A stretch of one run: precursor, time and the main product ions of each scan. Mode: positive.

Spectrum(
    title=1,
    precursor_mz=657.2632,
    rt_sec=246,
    mz=[173.0918, 174.0952, 209.0577, 253.0809, 270.1093, 287.1371, 301.1547, 343.1656, 344.1682, 464.2176, 465.2236, 466.2278, 587.2874, 588.2880],
    intensity=[999, 111, 76, 123, 59, 71, 84, 771, 218, 372, 217, 104, 170, 80]
)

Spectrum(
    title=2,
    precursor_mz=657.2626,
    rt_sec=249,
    mz=[173.0919, 174.0935, 209.0589, 253.0805, 270.1063, 299.1383, 343.1651, 344.1698, 450.2112, 464.2186, 465.2224, 466.2303, 587.2890, 588.2899],
    intensity=[999, 83, 107, 218, 66, 103, 838, 225, 63, 409, 343, 180, 159, 88]
)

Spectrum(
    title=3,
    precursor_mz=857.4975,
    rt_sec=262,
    mz=[185.0921, 199.1810, 227.1756, 296.1961, 297.2003, 300.1181, 314.2085, 334.1604, 409.2787, 413.2000, 431.2138, 432.2168, 544.2999, 857.4991],
    intensity=[94, 56, 139, 227, 46, 105, 197, 47, 126, 51, 999, 212, 45, 227]
)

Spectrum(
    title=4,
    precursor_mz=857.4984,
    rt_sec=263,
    mz=[185.0924, 199.1817, 215.1375, 227.1754, 296.1975, 297.1983, 300.1192, 314.2080, 334.1580, 409.2811, 431.2136, 432.2168, 544.2985, 857.4971],
    intensity=[108, 62, 48, 161, 310, 78, 142, 185, 47, 100, 999, 244, 52, 183]
)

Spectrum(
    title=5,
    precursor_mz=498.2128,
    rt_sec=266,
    mz=[120.0810, 187.0691, 314.1341, 343.1659, 344.1798, 360.1371, 372.1427, 374.1574, 418.1422, 419.1467, 420.1532, 464.2214, 465.2206, 466.2356],
    intensity=[42, 30, 36, 51, 41, 40, 96, 39, 999, 167, 114, 45, 33, 30]
)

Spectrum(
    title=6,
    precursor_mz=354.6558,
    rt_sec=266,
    mz=[94.0661, 108.0449, 122.0601, 123.0677, 124.0748, 136.0749, 215.1035, 286.1288, 297.1227, 299.1377, 329.1500, 333.1829, 343.1652, 346.1890],
    intensity=[295, 270, 707, 999, 462, 206, 176, 164, 204, 201, 245, 166, 268, 174]
)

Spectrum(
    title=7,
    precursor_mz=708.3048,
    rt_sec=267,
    mz=[343.1640, 344.1697, 438.2048, 450.2011, 464.2185, 465.2233, 466.2329, 467.2373, 499.2124, 585.2383, 586.2440, 587.2838, 588.2878, 708.3037],
    intensity=[318, 185, 157, 118, 614, 379, 999, 275, 160, 702, 353, 268, 89, 461]
)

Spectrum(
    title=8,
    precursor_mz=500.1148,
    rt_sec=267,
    mz=[86.0969, 116.0696, 187.0710, 343.1637, 344.1687, 372.1375, 373.1345, 418.1413, 419.1465, 420.1462, 464.2167, 465.2192, 466.2284],
    intensity=[58, 49, 54, 103, 57, 99, 54, 999, 310, 112, 69, 47, 46]
)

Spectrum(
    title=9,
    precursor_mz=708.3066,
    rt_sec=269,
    mz=[343.1672, 344.1695, 345.1760, 450.1997, 464.2162, 465.2241, 466.2334, 467.2383, 499.2161, 585.2374, 586.2427, 587.2396, 587.2826, 708.3071],
    intensity=[527, 296, 136, 143, 824, 526, 999, 298, 247, 916, 511, 140, 349, 582]
)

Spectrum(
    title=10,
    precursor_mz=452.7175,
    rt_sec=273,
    mz=[116.0709, 117.0715, 180.1015, 197.0737, 285.1259, 298.1328, 299.1372, 343.1675, 344.1692, 436.1832, 438.2033, 439.2029, 450.2021, 451.2062],
    intensity=[999, 66, 66, 64, 83, 68, 117, 99, 161, 68, 305, 192, 338, 187]
)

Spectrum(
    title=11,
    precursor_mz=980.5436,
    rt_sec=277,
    mz=[199.1080, 227.1748, 284.1978, 318.1800, 397.2766, 431.2648, 437.2036, 438.2072, 516.3564, 544.3505, 545.3551, 584.2721, 641.2930, 980.5449],
    intensity=[203, 103, 80, 128, 96, 237, 999, 243, 173, 116, 85, 100, 74, 410]
)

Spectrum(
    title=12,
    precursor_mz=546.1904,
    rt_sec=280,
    mz=[297.1274, 299.1393, 300.1423, 346.1914, 347.1930, 404.1998, 405.2083, 406.2088, 462.2029, 464.2184, 465.2221, 466.2315, 467.2379, 480.2144],
    intensity=[27, 107, 21, 258, 61, 26, 108, 34, 21, 999, 301, 173, 43, 43]
)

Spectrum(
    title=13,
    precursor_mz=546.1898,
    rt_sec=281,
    mz=[297.1252, 299.1372, 300.1459, 346.1912, 347.1935, 397.3148, 404.1965, 405.2040, 406.2072, 462.1990, 464.2187, 465.2209, 466.2314, 467.2395],
    intensity=[46, 84, 36, 217, 90, 37, 48, 196, 51, 37, 999, 262, 181, 94]
)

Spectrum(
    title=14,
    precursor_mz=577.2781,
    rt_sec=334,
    mz=[141.0927, 142.9382, 144.9378, 250.1731, 450.2669, 457.3295, 575.2643, 577.2780],
    intensity=[6, 93, 6, 6, 7, 12, 17, 999]
)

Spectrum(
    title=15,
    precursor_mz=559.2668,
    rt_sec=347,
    mz=[142.9385, 144.9335, 160.9458, 557.2521, 559.2675],
    intensity=[219, 14, 6, 9, 999]
)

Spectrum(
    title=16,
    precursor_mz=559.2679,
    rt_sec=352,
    mz=[142.9383, 164.9184, 476.3452, 557.2546, 559.2672],
    intensity=[235, 8, 7, 7, 999]
)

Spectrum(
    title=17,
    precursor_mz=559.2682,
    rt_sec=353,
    mz=[142.9378, 144.9327, 160.9510, 164.9209, 557.2607, 559.2672],
    intensity=[224, 13, 19, 24, 13, 999]
)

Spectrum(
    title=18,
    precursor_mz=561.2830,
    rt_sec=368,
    mz=[142.9383, 144.9337, 160.9497, 559.2727, 561.2827],
    intensity=[134, 6, 6, 7, 999]
)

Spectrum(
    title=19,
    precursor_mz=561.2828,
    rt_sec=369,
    mz=[142.9385, 144.9345, 160.9483, 559.2705, 561.2835],
    intensity=[172, 9, 8, 9, 999]
)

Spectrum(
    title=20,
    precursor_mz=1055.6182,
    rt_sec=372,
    mz=[401.3407, 423.3222, 441.3340, 442.3349, 443.3384, 459.3438, 460.3482, 461.3501, 521.2913, 522.2927, 539.3010, 540.3040, 541.3013, 975.6536],
    intensity=[47, 85, 914, 268, 45, 999, 296, 54, 238, 75, 670, 209, 48, 39]
)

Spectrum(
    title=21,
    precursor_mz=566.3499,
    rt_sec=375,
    mz=[122.0278, 130.0486, 142.9394, 144.9328, 146.0277, 164.0373, 215.1819, 227.1752, 349.2887, 350.2911, 367.2990, 530.3263, 563.2843, 564.2863],
    intensity=[205, 103, 85, 127, 84, 516, 89, 89, 654, 313, 358, 131, 999, 402]
)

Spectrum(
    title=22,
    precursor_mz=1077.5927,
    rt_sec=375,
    mz=[543.2711, 544.2784, 559.2668, 561.2840, 562.2871, 563.2806, 564.2836, 566.3174, 979.6395, 980.6379, 997.6407, 998.6377],
    intensity=[97, 41, 39, 999, 267, 113, 26, 48, 42, 22, 83, 21]
)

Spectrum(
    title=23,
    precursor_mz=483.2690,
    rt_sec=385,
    mz=[90.9782, 135.1168, 147.1147, 149.1326, 161.1329, 163.1499, 203.1800, 215.1767, 383.3335, 401.3440, 402.3408, 437.2631, 438.2674, 439.2693],
    intensity=[25, 23, 24, 46, 35, 29, 24, 51, 38, 121, 26, 999, 257, 28]
)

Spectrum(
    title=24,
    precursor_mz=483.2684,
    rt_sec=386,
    mz=[109.1030, 135.1182, 149.1313, 161.1298, 175.1485, 201.1636, 203.1810, 215.1793, 383.3321, 384.3322, 401.3425, 402.3492, 437.2631, 438.2669],
    intensity=[40, 53, 41, 47, 48, 66, 52, 69, 82, 65, 123, 41, 999, 288]
)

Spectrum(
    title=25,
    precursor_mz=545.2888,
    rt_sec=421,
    mz=[142.9385, 144.9338, 160.9474, 545.2874],
    intensity=[999, 32, 48, 380]
)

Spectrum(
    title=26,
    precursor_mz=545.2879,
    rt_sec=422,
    mz=[142.9386, 144.9359, 160.9474, 545.2877],
    intensity=[999, 48, 51, 411]
)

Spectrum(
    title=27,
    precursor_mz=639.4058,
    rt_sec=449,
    mz=[313.2749, 467.2895, 485.3058, 486.3096, 621.3895, 622.3906, 639.4023],
    intensity=[66, 50, 67, 71, 189, 45, 999]
)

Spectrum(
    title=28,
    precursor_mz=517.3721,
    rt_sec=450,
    mz=[176.0664, 517.3721],
    intensity=[50, 999]
)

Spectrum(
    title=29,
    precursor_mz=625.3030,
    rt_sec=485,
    mz=[331.9529, 393.9714, 455.9881, 475.9927, 477.9889, 540.0051, 541.0099, 552.2721, 558.0170, 622.0286, 623.0314, 625.3021],
    intensity=[21, 37, 24, 25, 55, 133, 30, 20, 45, 999, 259, 72]
)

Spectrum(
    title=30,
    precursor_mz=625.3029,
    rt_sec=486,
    mz=[331.9548, 393.9699, 413.9754, 415.9735, 455.9873, 475.9958, 477.9889, 540.0056, 541.0099, 558.0137, 622.0292, 623.0322, 625.3034],
    intensity=[31, 50, 32, 23, 38, 39, 59, 145, 33, 49, 999, 284, 36]
)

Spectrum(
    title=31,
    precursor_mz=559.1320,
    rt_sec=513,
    mz=[184.8894, 284.8069, 301.0615, 559.1283],
    intensity=[79, 59, 55, 999]
)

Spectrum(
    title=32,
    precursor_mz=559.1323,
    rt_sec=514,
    mz=[184.8924, 377.2018, 559.1309],
    intensity=[144, 50, 999]
)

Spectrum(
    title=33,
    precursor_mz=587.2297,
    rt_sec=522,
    mz=[119.0840, 184.8904, 284.8105, 483.2211, 484.2231, 485.2266, 511.2115, 513.2234, 527.2128, 529.2221, 543.2390, 545.2457, 558.0143, 587.2270],
    intensity=[102, 109, 104, 257, 146, 96, 254, 114, 130, 165, 126, 173, 116, 999]
)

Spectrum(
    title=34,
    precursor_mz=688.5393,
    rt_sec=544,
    mz=[244.2275, 252.2674, 253.2750, 264.2679, 265.2744, 282.2757, 284.8117, 478.4604, 490.4633, 491.4637, 492.4837, 508.4770, 509.4749, 670.5283],
    intensity=[45, 140, 46, 999, 247, 119, 132, 34, 296, 83, 57, 136, 47, 37]
)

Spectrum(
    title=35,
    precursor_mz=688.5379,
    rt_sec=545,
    mz=[190.8987, 244.2287, 252.2687, 264.2675, 265.2731, 282.2793, 284.8144, 478.4593, 490.4644, 491.4630, 508.4682, 509.4801, 670.5244, 685.4383],
    intensity=[52, 139, 263, 999, 238, 106, 122, 79, 299, 150, 162, 65, 110, 62]
)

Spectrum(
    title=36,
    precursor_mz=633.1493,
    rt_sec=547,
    mz=[127.0388, 145.0505, 184.8895, 284.8160, 287.0110, 300.0610, 355.0689, 356.0724, 357.0706, 631.4743, 633.1501],
    intensity=[15, 19, 17, 15, 15, 19, 17, 16, 28, 18, 999]
)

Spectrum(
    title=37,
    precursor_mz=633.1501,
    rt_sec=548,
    mz=[145.0497, 356.0686, 633.1511],
    intensity=[45, 40, 999]
)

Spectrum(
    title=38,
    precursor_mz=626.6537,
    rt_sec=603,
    mz=[190.9018, 393.9710, 476.9992, 477.9907, 478.9922, 540.0001, 541.0065, 542.0081, 559.0242, 560.0223, 622.0262, 623.0314, 624.0330, 625.0364],
    intensity=[66, 42, 40, 61, 73, 42, 166, 118, 49, 36, 50, 999, 896, 87]
)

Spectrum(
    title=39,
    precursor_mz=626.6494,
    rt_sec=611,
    mz=[190.9022, 393.9730, 476.9928, 477.9890, 478.9922, 539.9999, 541.0085, 542.0090, 559.0178, 560.0204, 622.0278, 623.0326, 624.0325, 625.0338],
    intensity=[57, 53, 53, 56, 73, 52, 231, 66, 59, 54, 65, 999, 952, 97]
)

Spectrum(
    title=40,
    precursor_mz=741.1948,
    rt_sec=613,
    mz=[149.0438, 167.0544, 225.0429, 239.0932, 281.0484, 299.0616, 300.0636, 301.0546, 341.0151, 344.9731, 355.0678, 359.0291, 360.0267, 415.0330],
    intensity=[289, 228, 246, 387, 303, 999, 304, 162, 256, 179, 244, 612, 272, 230]
)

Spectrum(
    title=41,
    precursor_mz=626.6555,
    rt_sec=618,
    mz=[190.9019, 393.9659, 394.9704, 478.9937, 479.9969, 540.0077, 541.0093, 542.0073, 559.0189, 560.0186, 622.0332, 623.0311, 624.0338, 625.0341],
    intensity=[76, 28, 33, 62, 28, 31, 157, 76, 77, 29, 43, 999, 779, 85]
)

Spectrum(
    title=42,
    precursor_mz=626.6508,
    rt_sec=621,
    mz=[190.9015, 394.9704, 415.9737, 456.9853, 476.9950, 477.9896, 478.9891, 479.9916, 541.0078, 542.0082, 622.0295, 623.0319, 624.0337, 625.0370],
    intensity=[246, 57, 56, 44, 50, 59, 62, 47, 178, 92, 52, 997, 999, 128]
)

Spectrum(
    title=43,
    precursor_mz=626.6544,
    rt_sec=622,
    mz=[190.9013, 288.9938, 457.9946, 476.9856, 477.9913, 478.9903, 540.0079, 541.0095, 542.0087, 559.0177, 560.0210, 623.0322, 624.0330, 625.0397],
    intensity=[188, 37, 31, 35, 34, 60, 45, 148, 62, 83, 40, 999, 903, 117]
)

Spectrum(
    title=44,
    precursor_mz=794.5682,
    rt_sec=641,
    mz=[188.9060, 190.9018, 191.9014, 192.9023, 208.9105, 284.8134, 288.9959],
    intensity=[67, 999, 256, 48, 93, 77, 121]
)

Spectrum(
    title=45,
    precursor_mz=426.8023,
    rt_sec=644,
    mz=[90.9765, 135.0781, 149.0958, 163.0770, 163.1136, 165.0908, 166.0931, 173.1340, 177.0889, 190.9019, 191.1056, 205.1254, 219.1370, 237.1089],
    intensity=[192, 63, 126, 69, 123, 999, 116, 88, 182, 150, 134, 121, 108, 71]
)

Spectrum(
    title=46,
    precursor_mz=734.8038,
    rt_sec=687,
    mz=[90.9770, 158.9639, 226.9510, 228.9578, 294.9414, 362.9237, 430.9134, 673.4955, 691.5193],
    intensity=[82, 309, 999, 23, 33, 108, 26, 32, 26]
)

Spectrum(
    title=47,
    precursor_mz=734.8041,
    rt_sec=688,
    mz=[90.9779, 158.9634, 200.9545, 226.9512, 227.9523, 294.9398, 324.8981, 362.9273, 430.9068, 673.5112, 691.5229],
    intensity=[93, 344, 26, 999, 66, 45, 29, 142, 43, 22, 30]
)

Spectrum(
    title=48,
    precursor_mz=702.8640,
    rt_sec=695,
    mz=[90.9781, 158.9634, 162.0487, 184.8872, 226.9512, 227.9521, 294.9375, 362.9253, 430.9149],
    intensity=[71, 320, 22, 33, 999, 51, 85, 158, 52]
)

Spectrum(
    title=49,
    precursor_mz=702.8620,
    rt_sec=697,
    mz=[90.9780, 158.9627, 176.0655, 200.9532, 226.9513, 227.9556, 294.9392, 298.0206, 362.9250, 430.9136],
    intensity=[80, 258, 27, 22, 999, 42, 62, 22, 130, 57]
)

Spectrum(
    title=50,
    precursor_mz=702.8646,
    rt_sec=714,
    mz=[90.9780, 158.9637, 226.9510, 227.9549, 294.9391, 298.0275, 362.9249, 430.9128],
    intensity=[78, 236, 999, 52, 46, 20, 165, 45]
)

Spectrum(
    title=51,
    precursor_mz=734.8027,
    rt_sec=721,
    mz=[90.9773, 158.9641, 226.9505, 227.9552, 294.9403, 362.9262, 430.9128, 673.4915, 691.5128],
    intensity=[77, 270, 999, 38, 51, 164, 68, 27, 31]
)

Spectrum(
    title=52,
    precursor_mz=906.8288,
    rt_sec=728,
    mz=[158.9643, 226.9521, 227.9559, 294.9384, 362.9256, 363.9329, 430.9137, 431.9147, 472.8977, 498.8988, 566.8889, 634.8715, 661.2936, 702.8670],
    intensity=[98, 999, 29, 104, 608, 48, 490, 37, 24, 180, 93, 47, 28, 43]
)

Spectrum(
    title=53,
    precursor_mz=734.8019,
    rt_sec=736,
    mz=[90.9772, 158.9633, 226.9511, 227.9540, 294.9422, 362.9263, 430.9136, 673.4938, 691.5143],
    intensity=[58, 307, 999, 51, 30, 172, 50, 28, 24]
)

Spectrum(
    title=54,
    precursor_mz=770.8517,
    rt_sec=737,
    mz=[90.9778, 158.9630, 200.9504, 226.9502, 227.9574, 228.9564, 294.9379, 362.9250, 363.9267, 430.9154],
    intensity=[52, 157, 25, 999, 50, 20, 46, 223, 21, 112]
)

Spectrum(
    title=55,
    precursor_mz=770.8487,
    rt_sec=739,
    mz=[90.9781, 158.9627, 226.9510, 227.9534, 294.9383, 336.9257, 362.9271, 430.9128, 498.8979],
    intensity=[42, 138, 999, 65, 49, 27, 179, 149, 21]
)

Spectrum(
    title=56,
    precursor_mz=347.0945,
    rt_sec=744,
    mz=[328.0029, 347.0943],
    intensity=[44, 999]
)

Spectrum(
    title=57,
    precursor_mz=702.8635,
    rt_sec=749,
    mz=[90.9774, 158.9640, 226.9510, 227.9540, 294.9375, 362.9258, 430.9138],
    intensity=[60, 256, 999, 46, 46, 172, 52]
)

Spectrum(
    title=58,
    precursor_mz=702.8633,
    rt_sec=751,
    mz=[90.9772, 158.9637, 226.9509, 227.9543, 294.9372, 362.9258, 430.9121],
    intensity=[57, 228, 999, 42, 48, 162, 72]
)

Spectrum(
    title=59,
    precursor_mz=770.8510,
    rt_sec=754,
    mz=[90.9784, 158.9645, 200.9515, 226.9509, 227.9541, 232.9062, 294.8694, 294.9372, 300.8942, 362.8511, 362.9247, 364.8718, 430.8385, 430.9131],
    intensity=[72, 172, 47, 999, 29, 28, 63, 51, 81, 66, 203, 28, 63, 98]
)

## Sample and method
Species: Kyphosus sandwicensis
Mass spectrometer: maXis
Preparation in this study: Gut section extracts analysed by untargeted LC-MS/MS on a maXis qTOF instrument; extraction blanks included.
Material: gut (foregut or midgut)
Setting: farmed
Treatment: mixed Sargassum and Gracilaria diet
Data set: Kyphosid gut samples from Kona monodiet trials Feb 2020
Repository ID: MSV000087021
